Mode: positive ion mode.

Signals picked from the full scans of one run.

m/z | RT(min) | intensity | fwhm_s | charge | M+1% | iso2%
612.289 | 29.63 | 9.9e3 | 25 | - | - | -
810.954 | 29.63 | 8.4e3 | 87 | - | - | -
241.074 | 29.68 | 1.3e4 | 41 | - | - | -
142.097 | 29.68 | 1.1e4 | 34 | - | - | -
1123.719 | 29.68 | 7.7e3 | 43 | - | - | -
1123.752 | 29.68 | 5.7e3 | 27 | - | - | -
308.000 | 29.71 | 1.8e4 | 48 | - | - | -
309.997 | 29.71 | 1.3e4 | 73 | - | - | -
469.339 | 29.71 | 1.0e4 | 44 | - | - | -
611.265 | 29.71 | 5.9e3 | 25 | - | - | -
117.590 | 29.75 | 1.0e4 | 70 | - | - | -
405.201 | 29.75 | 9.6e3 | 16 | - | - | -
223.503 | 29.75 | 9.3e3 | 20 | - | - | -
811.376 | 29.78 | 2.4e4 | 866 | - | - | -
269.812 | 29.78 | 1.2e4 | 20 | - | - | -
381.035 | 29.82 | 2.9e4 | 43 | - | - | -
188.019 | 29.82 | 1.8e4 | 73 | - | - | -
379.043 | 29.82 | 7.2e3 | 39 | - | - | -
304.645 | 29.85 | 7.9e3 | 21 | - | - | -
188.020 | 29.90 | 1.4e4 | 43 | - | - | -
382.029 | 29.94 | 2.5e4 | 54 | - | - | -
249.206 | 29.94 | 1.8e4 | 37 | - | - | -
380.037 | 29.94 | 1.3e4 | 31 | - | - | -
241.074 | 30.01 | 1.8e4 | 25 | - | - | -
539.626 | 30.01 | 1.4e4 | 20 | - | - | -
195.087 | 30.01 | 1.0e4 | 39 | - | - | -
1495.838 | 30.04 | 1.6e4 | 141 | - | - | -
812.420 | 30.04 | 1.2e4 | 41 | - | - | -
188.016 | 30.08 | 2.1e4 | 82 | - | - | -
309.997 | 30.08 | 1.4e4 | 22 | - | - | -
189.018 | 30.08 | 1.3e4 | 37 | - | - | -
304.646 | 30.08 | 9.6e3 | 41 | - | - | -
495.114 | 30.17 | 1.2e4 | 25 | - | - | -
810.452 | 30.17 | 1.2e4 | 120 | - | - | -
559.363 | 30.17 | 8.5e3 | 27 | - | - | -
629.260 | 30.20 | 2.2e4 | 8 | - | - | -
1101.618 | 30.20 | 1.4e4 | 39 | - | - | -
381.031 | 30.20 | 8.2e3 | 12 | - | - | -
172.133 | 30.20 | 5.6e3 | 16 | - | - | -
1146.752 | 30.27 | 1.5e4 | 64 | - | - | -
540.604 | 30.27 | 1.2e4 | 27 | - | - | -
143.118 | 30.27 | 1.0e4 | 18 | - | - | -
188.020 | 30.27 | 8.6e3 | 30 | - | - | -
1102.741 | 30.30 | 8.1e3 | 28 | - | - | -
382.037 | 30.30 | 5.6e3 | 29 | - | - | -
142.097 | 30.36 | 1.2e4 | 31 | - | - | -
304.646 | 30.36 | 1.0e4 | 34 | - | - | -
380.022 | 30.39 | 2.5e4 | 516 | - | - | -
612.289 | 30.39 | 1.3e4 | 41 | - | - | -
198.185 | 30.39 | 1.2e4 | 107 | - | - | -
236.177 | 30.39 | 6.3e3 | 28 | - | - | -
236.186 | 30.42 | 9.4e3 | 15 | - | - | -
609.234 | 30.46 | 6.0e3 | 25 | - | - | -
309.997 | 30.49 | 1.4e4 | 56 | - | - | -
834.407 | 30.53 | 1.3e4 | 18 | - | - | -
495.114 | 30.53 | 1.1e4 | 27 | - | - | -
315.093 | 30.53 | 9.7e3 | 25 | - | - | -
551.351 | 30.58 | 2.9e4 | 58 | - | - | -
249.206 | 30.58 | 1.9e4 | 30 | - | - | -
195.088 | 30.58 | 1.5e4 | 43 | - | - | -
541.272 | 30.58 | 8.8e3 | 27 | - | - | -
381.035 | 30.62 | 2.8e4 | 23 | - | - | -
382.029 | 30.62 | 2.0e4 | 35 | - | - | -
189.017 | 30.65 | 1.2e4 | 56 | - | - | -
811.877 | 30.65 | 5.2e3 | 21 | - | - | -
470.356 | 30.69 | 3.2e4 | 291 | - | - | -
810.436 | 30.69 | 2.0e4 | 31 | - | - | -
470.342 | 30.69 | 6.9e3 | 23 | - | - | -
610.273 | 30.77 | 2.4e4 | 280 | - | - | -
541.281 | 30.81 | 3.2e4 | 118 | - | - | -
1124.597 | 30.81 | 1.4e4 | 29 | - | - | -
541.280 | 30.88 | 2.1e4 | 14 | - | - | -
1102.622 | 30.88 | 1.3e4 | 51 | - | - | -
381.035 | 30.91 | 2.9e4 | 32 | - | - | -
540.604 | 30.91 | 1.2e4 | 18 | - | - | -
223.501 | 30.91 | 1.2e4 | 41 | - | - | -
189.017 | 30.97 | 1.4e4 | 37 | - | - | -
359.749 | 31.00 | 1.8e4 | 41 | - | - | -
224.185 | 31.00 | 1.5e4 | 23 | - | - | -
188.019 | 31.04 | 2.0e4 | 58 | - | - | -
810.954 | 31.04 | 9.3e3 | 82 | - | - | -
244.191 | 31.07 | 2.9e4 | 8 | - | - | -
143.118 | 31.07 | 1.2e4 | 16 | - | - | -
810.342 | 31.07 | 6.9e3 | 15 | - | - | -
142.097 | 31.10 | 1.2e4 | 76 | - | - | -
811.440 | 31.10 | 9.5e3 | 29 | - | - | -
309.997 | 31.14 | 1.6e4 | 33 | - | - | -
239.212 | 31.14 | 8.8e3 | 17 | - | - | -
249.206 | 31.17 | 1.9e4 | 17 | - | - | -
405.208 | 31.17 | 1.0e4 | 99 | - | - | -
609.235 | 31.17 | 8.1e3 | 44 | - | - | -
495.114 | 31.17 | 7.4e3 | 10 | - | - | -
223.505 | 31.24 | 1.3e4 | 21 | - | - | -
493.116 | 31.24 | 1.0e4 | 49 | - | - | -
380.028 | 31.31 | 3.0e4 | 475 | - | - | -
188.016 | 31.31 | 2.0e4 | 73 | - | - | -
224.185 | 31.31 | 1.4e4 | 13 | - | - | -
117.589 | 31.31 | 1.4e4 | 71 | - | - | -
143.118 | 31.35 | 1.3e4 | 31 | - | - | -
540.928 | 31.35 | 1.2e4 | 111 | - | - | -
